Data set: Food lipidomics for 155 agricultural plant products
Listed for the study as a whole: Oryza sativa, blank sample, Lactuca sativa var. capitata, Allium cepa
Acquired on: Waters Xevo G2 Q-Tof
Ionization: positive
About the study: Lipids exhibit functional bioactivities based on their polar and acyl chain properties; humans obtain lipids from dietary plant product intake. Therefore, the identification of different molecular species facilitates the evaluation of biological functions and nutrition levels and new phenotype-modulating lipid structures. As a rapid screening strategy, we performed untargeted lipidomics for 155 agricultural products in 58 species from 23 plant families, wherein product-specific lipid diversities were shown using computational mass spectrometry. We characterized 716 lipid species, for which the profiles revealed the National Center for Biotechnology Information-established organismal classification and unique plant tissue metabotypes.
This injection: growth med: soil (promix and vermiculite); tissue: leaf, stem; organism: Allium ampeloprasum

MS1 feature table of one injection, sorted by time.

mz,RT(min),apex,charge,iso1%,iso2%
1009.8544,7.49,8.4e2,-,-,-
1465.9575,7.49,5.3e2,-,-,-
398.3194,7.49,5.2e2,-,-,-
679.6669,7.49,3.0e2,-,-,-
779.7016,7.49,2.8e2,-,-,-
612.5600,7.51,7.8e2,-,-,-
718.6661,7.51,5.5e2,-,-,-
1049.8742,7.51,4.5e2,-,-,-
167.0345,7.51,4.2e2,-,-,-
887.8041,7.51,3.4e2,-,-,-
844.6024,7.51,3.3e2,-,-,-
679.5549,7.53,1.1e3,-,-,-
690.5071,7.53,1.1e3,1,39,-
688.4913,7.53,1.1e3,1,27,-
1469.0081,7.53,9.7e2,-,-,-
846.7651,7.53,8.3e2,-,-,-
781.5694,7.53,4.8e2,-,-,-
486.3817,7.53,3.1e2,-,-,-
1035.9056,7.53,3.1e2,-,-,-
921.7538,7.54,1.4e3,-,-,-
638.6439,7.54,1.2e3,-,-,-
784.5791,7.54,7.1e2,-,-,-
792.5630,7.54,6.8e2,-,-,-
1450.9618,7.54,6.6e2,-,-,-
847.7801,7.54,6.0e2,-,-,-
637.6501,7.54,5.3e2,-,-,-
1418.9990,7.54,4.5e2,-,-,-
118.0877,7.54,3.4e2,-,-,-
694.6900,7.54,3.0e2,-,-,-
1443.9850,7.54,2.7e2,1,64,-
621.6219,7.56,1.4e3,-,-,-
391.2837,7.56,1.3e3,-,-,-
188.9580,7.56,1.1e3,-,-,-
714.5021,7.56,1.0e3,-,-,-
759.5716,7.56,7.9e2,-,-,-
715.5056,7.56,7.9e2,-,-,-
665.6479,7.56,6.5e2,-,-,-
347.2691,7.56,6.0e2,-,-,-
784.5899,7.56,5.5e2,-,-,-
636.6395,7.56,5.0e2,-,-,-
756.5592,7.56,4.9e2,-,-,-
614.5645,7.56,4.4e2,-,-,-
119.0861,7.56,3.0e2,-,-,-
1467.9873,7.59,1.3e3,-,-,-
177.1642,7.59,1.2e3,-,-,-
203.1799,7.59,1.2e3,-,-,-
443.3584,7.59,7.7e2,-,-,-
391.3362,7.59,7.2e2,-,-,-
1183.7854,7.59,6.5e2,-,-,-
643.4298,7.59,5.3e2,1,40,-
754.6989,7.59,4.7e2,1,70,-
269.2299,7.59,4.7e2,-,-,-
783.5576,7.59,4.2e2,-,-,-
279.1596,7.59,3.6e2,-,-,-
639.4631,7.59,2.9e2,-,-,-
149.9307,7.61,1.5e3,-,-,-
147.9313,7.61,1.4e3,-,-,-
596.4694,7.61,1.3e3,-,-,-
190.9553,7.61,1.1e3,-,-,-
551.4318,7.61,7.6e2,-,-,-
579.4167,7.61,5.3e2,-,-,-
960.8349,7.61,5.0e2,-,-,-
873.6579,7.61,4.7e2,-,-,-
338.3448,7.61,4.5e2,-,-,-
552.4280,7.61,4.4e2,-,-,-
598.4260,7.61,3.9e2,-,-,-
399.3181,7.63,1.1e3,-,-,-
706.7117,7.63,1.0e3,-,-,-
764.6392,7.63,9.3e2,-,-,-
959.8244,7.63,5.1e2,-,-,-
873.5834,7.63,5.0e2,-,-,-
269.2237,7.63,4.9e2,-,-,-
715.5115,7.63,3.7e2,-,-,-
758.5454,7.65,8.2e2,-,-,-
792.6951,7.65,4.7e2,-,-,-
998.8340,7.65,4.1e2,1,62,-
793.7012,7.65,4.0e2,-,-,-
872.5629,7.67,1.0e3,-,-,-
1010.8427,7.67,9.7e2,1,76,-
747.5966,7.67,6.6e2,-,-,-
712.4921,7.67,3.4e2,-,-,-
908.7645,7.69,9.0e2,-,-,-
916.6802,7.69,7.7e2,-,-,-
1057.2861,7.69,4.8e2,-,-,-
874.7183,7.69,3.3e2,-,-,-
899.7218,7.72,1.5e3,-,-,-
780.7075,7.72,7.6e2,1,79,-
923.7849,7.72,6.5e2,-,-,-
171.1464,7.72,5.8e2,-,-,-
693.6814,7.72,3.4e2,-,-,-
894.5371,7.73,6.8e2,-,-,-
836.6051,7.75,4.1e2,-,-,-
783.5707,7.75,3.0e2,-,-,-
1035.8907,7.77,7.5e2,-,-,-
939.7947,7.77,4.6e2,-,-,-
932.8212,7.80,1.3e3,-,-,-
884.7394,7.80,6.9e2,-,-,-
716.5173,7.80,6.2e2,-,-,-
847.7528,7.80,4.8e2,-,-,-
780.5532,7.80,3.6e2,-,-,-
575.4866,7.80,2.9e2,-,-,-
1465.9863,7.80,2.8e2,-,-,-
794.6908,7.82,1.2e3,-,-,-
203.1797,7.82,6.6e2,-,-,-
217.1958,7.82,5.1e2,-,-,-
885.7713,7.82,5.1e2,-,-,-
806.7125,7.82,4.1e2,-,-,-
780.6590,7.86,8.9e2,-,-,-
191.1806,7.86,7.2e2,-,-,-
163.1491,7.86,4.2e2,-,-,-
875.8015,7.86,4.0e2,1,41,-
709.7081,7.86,3.3e2,-,-,-
756.5441,7.86,3.0e2,-,-,-
874.7874,7.88,1.0e3,-,-,-
915.8276,7.88,7.9e2,-,-,-
891.6928,7.88,7.5e2,-,-,-
611.5520,7.88,6.4e2,-,-,-
680.6208,7.88,5.5e2,-,-,-
873.6299,7.88,4.7e2,-,-,-
1008.8370,7.88,3.2e2,-,-,-
129.1021,7.88,3.1e2,-,-,-
1000.8598,7.91,8.8e2,-,-,-
926.8002,7.91,7.4e2,-,-,-
872.6489,7.91,7.3e2,-,-,-
688.4974,7.91,5.5e2,-,-,-
679.6232,7.91,4.9e2,-,-,-
1012.8667,7.93,1.3e3,-,-,-
663.6744,7.93,5.9e2,-,-,-
1027.8715,7.93,5.3e2,-,-,-
908.5399,7.93,4.0e2,-,-,-
987.8459,7.93,3.4e2,-,-,-
952.8083,7.96,1.2e3,1,22,-
910.7809,7.96,1.1e3,-,-,-
663.6606,7.96,8.1e2,-,-,-
927.7837,7.96,6.0e2,-,-,-
691.5048,7.96,4.8e2,-,-,-
721.7110,7.96,3.8e2,-,-,-
794.7278,7.98,1.1e3,-,-,-
925.7940,7.98,7.6e2,-,-,-
1009.8418,7.98,6.8e2,-,-,-
985.8283,7.98,5.5e2,-,-,-
1007.8562,7.98,5.1e2,1,87,-
1022.8897,7.98,4.4e2,1,60,-
949.7862,8.00,1.4e3,1,75,-
950.7829,8.00,1.1e3,-,-,-
782.5759,8.00,8.7e2,-,-,-
1467.0168,8.00,5.1e2,-,-,-
513.4045,8.00,3.1e2,-,-,-
783.7298,8.02,6.6e2,-,-,-
948.7823,8.02,3.9e2,-,-,-
190.9595,8.03,8.8e2,-,-,-
861.7760,8.03,4.6e2,-,-,-
707.6978,8.03,4.0e2,-,-,-
715.5075,8.03,2.7e2,-,-,-
1057.6969,8.03,2.7e2,-,-,-
760.5781,8.03,2.7e2,-,-,-
748.7150,8.04,8.0e2,-,-,-
1129.3129,8.04,7.3e2,1,71,68
825.6942,8.04,4.2e2,-,-,-
784.5660,8.04,3.7e2,-,-,-
894.5408,8.05,5.1e2,-,-,-
708.6901,8.05,3.9e2,-,-,-
666.6818,8.05,1.4e3,-,-,-
391.2843,8.05,1.4e3,1,28,-
945.8396,8.05,1.2e3,-,-,-
149.9347,8.05,7.5e2,-,-,-
409.3834,8.05,5.4e2,-,-,-
688.4873,8.05,4.8e2,-,-,-
809.7195,8.05,4.2e2,-,-,-
575.5050,8.05,4.1e2,-,-,-
926.8147,8.05,4.0e2,-,-,-
700.6454,8.05,3.6e2,-,-,-
1128.3119,8.06,6.4e2,-,-,-
147.9329,8.07,1.5e3,-,-,-
966.8444,8.07,1.1e3,-,-,-
714.5011,8.07,9.7e2,-,-,-
963.8207,8.07,6.6e2,-,-,-
780.6502,8.07,6.2e2,-,-,-
503.4814,8.07,5.1e2,-,-,-
681.6880,8.07,4.9e2,-,-,-
944.8141,8.07,1.0e3,-,-,-
924.7661,8.07,9.8e2,-,-,-
650.6621,8.07,7.6e2,-,-,-
1467.9903,8.07,3.2e2,-,-,-
689.4959,8.07,3.1e2,-,-,-
783.7454,8.07,2.8e2,-,-,-
872.5691,8.08,1.1e3,-,-,-
734.7409,8.08,9.0e2,1,55,-
759.5694,8.08,7.7e2,-,-,-
641.5864,8.08,4.8e2,1,60,-
964.8434,8.08,4.7e2,-,-,-
171.1539,8.08,3.9e2,-,-,-
479.5129,8.08,5.5e2,-,-,-
892.5170,8.08,4.9e2,-,-,-
862.7855,8.09,4.4e2,-,-,-
885.7941,8.09,7.0e2,-,-,-
667.6926,8.09,4.4e2,-,-,-
721.7313,8.09,3.4e2,-,-,-
688.4964,8.09,6.9e2,-,-,-
190.9636,8.09,6.0e2,-,-,-
926.7954,8.09,5.5e2,-,-,-
111.0941,8.09,4.9e2,-,-,-
279.1584,8.09,4.3e2,-,-,-
748.6807,8.09,3.6e2,-,-,-
392.2986,8.09,3.0e2,-,-,-
708.6574,8.10,1.1e3,1,32,-
887.7837,8.10,9.8e2,-,-,-
885.7448,8.10,8.3e2,-,-,-
893.5441,8.10,7.9e2,-,-,-
707.6837,8.10,5.4e2,-,-,-
784.5584,8.10,4.0e2,-,-,-
695.4485,8.10,4.0e2,-,-,-
630.6238,8.10,4.0e2,-,-,-
715.5085,8.10,3.4e2,-,-,-
188.9643,8.10,8.9e2,-,-,-
885.7680,8.11,1.4e3,-,-,-
782.5689,8.11,1.1e3,-,-,-
893.5321,8.11,9.3e2,-,-,-
925.8041,8.11,8.9e2,-,-,-
851.7069,8.11,4.8e2,-,-,-
911.7920,8.11,4.7e2,-,-,-
241.2032,8.11,4.4e2,-,-,-
393.2757,8.11,3.7e2,-,-,-
995.8581,8.11,3.4e2,-,-,-
167.0352,8.11,3.1e2,-,-,-
1070.3400,8.11,6.4e2,-,-,-
1068.3539,8.11,3.7e2,-,-,-
809.7530,8.12,9.8e2,-,-,-
630.6111,8.12,7.3e2,-,-,-
796.7412,8.12,6.4e2,-,-,-
892.5388,8.12,4.4e2,-,-,-
679.6241,8.12,3.4e2,-,-,-
895.5501,8.12,3.2e2,-,-,-
820.7463,8.12,1.1e3,-,-,-
188.9601,8.12,8.2e2,-,-,-
872.6000,8.12,7.7e2,-,-,-
409.3855,8.12,7.4e2,-,-,-
783.5759,8.12,6.2e2,-,-,-
910.7743,8.12,5.6e2,-,-,-
1024.8947,8.12,5.1e2,-,-,-
771.5198,8.12,5.0e2,-,-,-
680.6697,8.12,4.3e2,-,-,-
772.5167,8.12,4.2e2,-,-,-
781.5542,8.12,3.1e2,-,-,-
922.7718,8.13,8.2e2,-,-,-
688.4792,8.13,6.7e2,-,-,-
1069.3444,8.13,5.2e2,-,-,-
773.5403,8.13,4.7e2,-,-,-
774.5196,8.13,3.5e2,-,-,-
129.1072,8.13,3.2e2,-,-,-
690.5079,8.13,1.1e3,-,-,-
684.6673,8.13,1.0e3,-,-,-
707.6988,8.13,5.4e2,-,-,-
784.5698,8.13,5.0e2,-,-,-
812.6403,8.13,4.9e2,-,-,-
994.8589,8.13,4.7e2,-,-,-
885.5946,8.13,4.2e2,-,-,-
889.7951,8.13,3.3e2,-,-,-
780.5513,8.13,3.2e2,-,-,-
948.7646,8.13,3.2e2,-,-,-
947.7911,8.13,2.8e2,-,-,-
149.9293,8.13,8.1e2,-,-,-
795.6076,8.13,7.0e2,-,-,-
190.9589,8.13,6.7e2,-,-,-
994.8315,8.13,4.4e2,-,-,-
681.6948,8.13,3.2e2,-,-,-
916.8382,8.13,2.9e2,-,-,-
910.7958,8.14,3.9e2,1,91,-
1057.7084,8.14,2.9e2,-,-,-
813.6304,8.14,2.8e2,-,-,-
1008.8692,8.16,1.2e3,1,43,-
872.5601,8.16,8.8e2,-,-,-
149.9328,8.16,7.0e2,-,-,-
933.7911,8.16,6.0e2,-,-,-
1012.8600,8.16,4.2e2,-,-,-
171.1501,8.16,3.4e2,-,-,-
932.8109,8.17,8.2e2,-,-,-
851.7272,8.17,4.6e2,-,-,-
684.6323,8.17,3.6e2,-,-,-
976.8613,8.17,3.0e2,-,-,-
931.7937,8.19,1.3e3,-,-,-
391.2881,8.19,1.3e3,1,28,-
960.8182,8.19,1.0e3,1,28,-
989.8518,8.19,8.4e2,-,-,-
928.8012,8.19,7.1e2,-,-,-
958.8665,8.19,4.3e2,-,-,-
961.6558,8.19,2.6e2,-,-,-
932.7709,8.20,8.9e2,-,-,-
1002.8664,8.20,7.9e2,-,-,-
959.8464,8.20,5.2e2,-,-,-
929.7861,8.20,4.4e2,-,-,-
942.8142,8.22,1.2e3,1,75,-
886.7793,8.22,1.0e3,-,-,-
894.7138,8.22,8.4e2,1,27,-
1002.8815,8.22,7.2e2,-,-,-
894.5416,8.22,6.3e2,-,-,-
946.8209,8.22,5.5e2,-,-,-
893.5532,8.22,5.4e2,-,-,-
988.8560,8.23,1.2e3,-,-,-
1467.0039,8.23,3.3e2,-,-,-
972.8063,8.24,4.1e2,-,-,-
834.7468,8.26,9.2e2,-,-,-
905.7419,8.26,6.8e2,-,-,-
1028.8951,8.26,4.8e2,1,46,-
941.8330,8.27,1.2e3,-,-,-
1014.8682,8.27,8.5e2,1,65,24
927.8170,8.27,6.4e2,-,-,-
836.7597,8.27,4.7e2,1,58,-
987.8403,8.27,4.2e2,-,-,-
954.7913,8.27,3.5e2,-,-,-
538.4457,8.27,3.0e2,-,-,-
943.8462,8.29,4.9e2,-,-,-
712.4931,8.29,4.2e2,-,-,-
147.9397,8.29,3.0e2,-,-,-
983.8912,8.29,2.8e2,-,-,-
691.5110,8.30,4.2e2,-,-,-
860.7622,8.31,1.0e3,-,-,-
992.8414,8.31,8.1e2,-,-,-
965.8407,8.31,7.6e2,-,-,-
922.8020,8.31,6.2e2,-,-,-
923.8025,8.31,6.2e2,-,-,-
758.5799,8.31,5.6e2,-,-,-
737.7622,8.31,5.5e2,-,-,-
872.6166,8.31,4.7e2,-,-,-
715.5139,8.31,4.2e2,-,-,-
167.0302,8.31,3.9e2,-,-,-
892.5295,8.31,3.3e2,-,-,-
921.7097,8.31,2.7e2,-,-,-
936.7765,8.32,7.3e2,-,-,-
907.5201,8.32,5.4e2,-,-,-
887.7884,8.32,3.6e2,-,-,-
756.5462,8.32,3.2e2,-,-,-
782.5798,8.33,5.1e2,-,-,-
963.8449,8.33,3.5e2,-,-,-
966.8326,8.34,1.3e3,-,-,-
927.7724,8.34,5.7e2,-,-,-
860.7859,8.34,4.7e2,-,-,-
913.8330,8.34,3.4e2,-,-,-
766.6433,8.34,3.2e2,-,-,-
678.6839,8.36,8.3e2,1,30,-
780.5455,8.36,7.9e2,-,-,-
834.7450,8.36,5.0e2,-,-,-
977.8148,8.36,4.7e2,-,-,-
679.6260,8.36,4.2e2,1,55,-
941.8247,8.36,4.1e2,-,-,-
905.7562,8.36,4.6e2,-,-,-
664.6681,8.36,3.8e2,-,-,-
901.8103,8.36,3.8e2,-,-,-
873.7921,8.36,3.4e2,-,-,-
719.7228,8.36,3.4e2,-,-,-
919.7290,8.36,3.3e2,-,-,-
722.7239,8.36,2.8e2,-,-,-
188.9577,8.37,8.7e2,-,-,-
149.0212,8.37,6.3e2,-,-,-
938.8021,8.37,4.7e2,-,-,-
391.2871,8.38,1.2e3,-,-,-
758.5494,8.38,5.9e2,-,-,-
691.6852,8.38,4.2e2,-,-,-
784.5901,8.38,3.6e2,-,-,-
928.8201,8.38,3.5e2,-,-,-
863.7707,8.38,3.1e2,-,-,-
149.0305,8.38,3.1e2,-,-,-
762.7133,8.38,1.4e3,-,-,-
871.5614,8.38,1.4e3,-,-,-
763.7198,8.38,1.2e3,1,23,-
1083.7223,8.38,5.1e2,-,-,-
1085.7175,8.38,5.0e2,1,55,-
716.5229,8.38,3.3e2,-,-,-
966.8263,8.39,1.2e3,-,-,-
782.5563,8.39,7.4e2,-,-,-
190.9551,8.39,6.0e2,-,-,-
688.4863,8.39,5.3e2,-,-,-
722.6916,8.39,3.9e2,-,-,-
1008.8688,8.39,3.0e2,-,-,-
767.6537,8.39,2.9e2,-,-,-
873.6242,8.39,2.7e2,-,-,-
1202.3283,8.39,5.9e2,-,-,-
937.7916,8.39,4.3e2,-,-,-
901.7646,8.39,3.9e2,-,-,-
851.5928,8.39,3.8e2,-,-,-
695.7068,8.40,1.1e3,-,-,-
825.6992,8.40,8.8e2,-,-,-
900.7738,8.40,6.4e2,-,-,-
873.5641,8.40,6.0e2,-,-,-
1193.0119,8.40,5.6e2,-,-,-
811.7536,8.40,4.6e2,-,-,-
171.1487,8.40,3.9e2,-,-,-
692.7147,8.40,3.6e2,-,-,-
546.4983,8.40,3.4e2,-,-,-
872.5763,8.40,9.2e2,-,-,-
861.7687,8.40,6.7e2,1,26,-
978.8352,8.40,6.5e2,-,-,-
872.7668,8.40,4.8e2,1,74,-
735.7257,8.40,4.2e2,-,-,-
807.6825,8.40,3.8e2,-,-,-
1015.8211,8.40,3.5e2,-,-,-
827.6976,8.40,3.3e2,-,-,-
869.7197,8.40,3.0e2,-,-,-
972.8508,8.40,9.2e2,1,87,-
338.3421,8.40,4.8e2,-,-,-
